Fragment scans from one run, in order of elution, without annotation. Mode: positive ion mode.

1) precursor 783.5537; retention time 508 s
195.1317 = 4, 215.1717 = 4,
221.1462 = 3, 243.2036 = 3,
247.1618 = 2, 321.2498 = 3,
337.2418 = 11, 338.2462 = 3,
339.2581 = 10, 340.2604 = 2,
355.2532 = 32, 356.2568 = 9,
357.2686 = 100, 358.2722 = 23,
359.2754 = 3, 371.2459 = 2,
373.2629 = 17, 374.2659 = 5,
375.2774 = 4

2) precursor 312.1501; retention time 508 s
103.0514 = 7, 112.0726 = 7,
115.0499 = 6, 131.0447 = 16,
135.0394 = 2, 138.0865 = 5,
141.0657 = 76, 142.0687 = 8,
159.0388 = 3, 161.0548 = 8,
164.1015 = 4, 169.0598 = 100,
170.0625 = 15, 197.0529 = 24,
198.0578 = 3, 199.0693 = 21,
200.0735 = 2, 227.0636 = 45,
228.0670 = 8, 312.1491 = 3

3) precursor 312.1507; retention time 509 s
103.0516 = 7, 112.0720 = 4,
115.0507 = 5, 131.0455 = 17,
138.0872 = 6, 141.0656 = 89,
142.0687 = 8, 159.0394 = 4,
161.0544 = 5, 164.1024 = 3,
169.0597 = 100, 170.0636 = 13,
185.0542 = 2, 197.0536 = 24,
198.0569 = 4, 199.0691 = 18,
200.0733 = 4, 227.0636 = 41,
228.0671 = 5

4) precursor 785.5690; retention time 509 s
189.1580 = 2, 195.1311 = 4,
203.1732 = 2, 215.1732 = 4,
221.1467 = 4, 229.1870 = 3,
243.2036 = 2, 321.2470 = 3,
337.2421 = 4, 339.2585 = 8,
340.2597 = 2, 355.2504 = 12,
356.2566 = 4, 357.2689 = 100,
358.2720 = 27, 359.2750 = 4,
373.2628 = 7, 374.2657 = 2,
375.2793 = 4

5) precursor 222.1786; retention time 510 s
91.0508 = 12, 98.0547 = 17,
107.0824 = 14, 109.0955 = 13,
121.0596 = 22, 122.0941 = 14,
123.0139 = 14, 124.0678 = 17,
133.0268 = 17, 133.0979 = 18,
136.0645 = 13, 137.0557 = 23,
138.0874 = 23, 138.1369 = 12,
162.0738 = 12, 171.0802 = 13,
179.0804 = 12, 187.1085 = 12,
190.9962 = 16, 207.0246 = 20,
209.0104 = 14, 222.1774 = 100

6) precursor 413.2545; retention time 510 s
105.0683 = 19, 107.0804 = 30,
119.0812 = 100, 133.0980 = 19,
145.0970 = 27, 159.1127 = 20,
161.1236 = 24, 171.1124 = 31,
173.1293 = 19, 175.1415 = 20,
199.1401 = 28, 213.1566 = 25,
227.1723 = 21, 241.1855 = 20,
255.2028 = 23, 289.2033 = 19,
357.2688 = 36, 358.2744 = 19,
397.2981 = 88, 398.3002 = 23,
411.2419 = 49, 413.2528 = 99

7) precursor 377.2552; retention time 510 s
105.0666 = 26, 107.0823 = 29,
109.0984 = 32, 119.0815 = 27,
121.0983 = 38, 133.0975 = 39,
135.1123 = 59, 145.0969 = 28,
147.1118 = 46, 149.1288 = 30,
159.1121 = 30, 161.1281 = 53,
175.1421 = 24, 187.1422 = 25,
195.1328 = 30, 201.1557 = 38,
215.1724 = 41, 247.1626 = 26,
261.1760 = 25, 357.2682 = 100,
358.2693 = 37, 377.2546 = 93

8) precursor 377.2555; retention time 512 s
95.0837 = 28, 107.0830 = 40,
109.0977 = 32, 119.0819 = 35,
121.0983 = 47, 133.0973 = 47,
135.1123 = 55, 145.0982 = 25,
147.1116 = 58, 149.1281 = 52,
161.1272 = 61, 173.1283 = 25,
175.1408 = 47, 187.1433 = 27,
189.1579 = 24, 201.1579 = 38,
215.1725 = 50, 247.1596 = 34,
261.1745 = 38, 321.2460 = 26,
357.2683 = 100, 377.2552 = 52

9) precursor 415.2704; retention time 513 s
107.0810 = 14, 119.0823 = 59,
133.0973 = 23, 135.0775 = 15,
145.0977 = 30, 147.1128 = 37,
159.1113 = 26, 161.1281 = 30,
171.1088 = 14, 173.1249 = 24,
199.1430 = 20, 213.1579 = 25,
215.1721 = 17, 227.1728 = 17,
239.1767 = 14, 241.1879 = 18,
254.1935 = 13, 255.2010 = 16,
397.2983 = 100, 398.3006 = 35,
413.2529 = 24, 415.2699 = 36

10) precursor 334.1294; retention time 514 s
94.0702 = 13, 105.0666 = 20,
106.0706 = 13, 107.0782 = 16,
119.0890 = 13, 121.0945 = 19,
123.0740 = 18, 137.0524 = 28,
143.9484 = 13, 150.1280 = 12,
151.0696 = 100, 157.0942 = 23,
172.0616 = 14, 188.0748 = 14,
194.0837 = 13, 213.0875 = 14,
218.1562 = 13, 225.0346 = 15,
231.1323 = 12, 233.1371 = 12,
284.2820 = 23, 319.2263 = 16

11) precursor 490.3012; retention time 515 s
109.0998 = 7, 121.0972 = 10,
135.1136 = 7, 146.0549 = 6,
148.0341 = 12, 149.1309 = 11,
163.1415 = 8, 166.0437 = 7,
174.0494 = 10, 175.1391 = 8,
189.1472 = 7, 191.1022 = 6,
242.1082 = 20, 243.1106 = 11,
258.1423 = 7, 260.1205 = 8,
326.2404 = 7, 354.2339 = 41,
355.2327 = 7, 372.2426 = 100,
373.2477 = 43, 488.3460 = 7

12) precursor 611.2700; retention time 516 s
124.0721 = 6, 133.0831 = 5,
141.0501 = 7, 153.0895 = 4,
177.1131 = 4, 180.0982 = 12,
200.1367 = 4, 227.0627 = 6,
265.9254 = 4, 280.1911 = 4,
301.1394 = 5, 303.1706 = 5,
310.0970 = 5, 321.1604 = 5,
357.2655 = 5, 414.2250 = 5,
425.3246 = 4, 546.3140 = 5,
552.2568 = 5, 609.2818 = 7,
609.3597 = 7, 611.2682 = 100

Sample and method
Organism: Homo sapiens
MS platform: maXis
Study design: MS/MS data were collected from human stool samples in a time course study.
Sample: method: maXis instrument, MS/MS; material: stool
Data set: Human Stool Study from Human Stool
Keywords: Human, Time Course, Stool
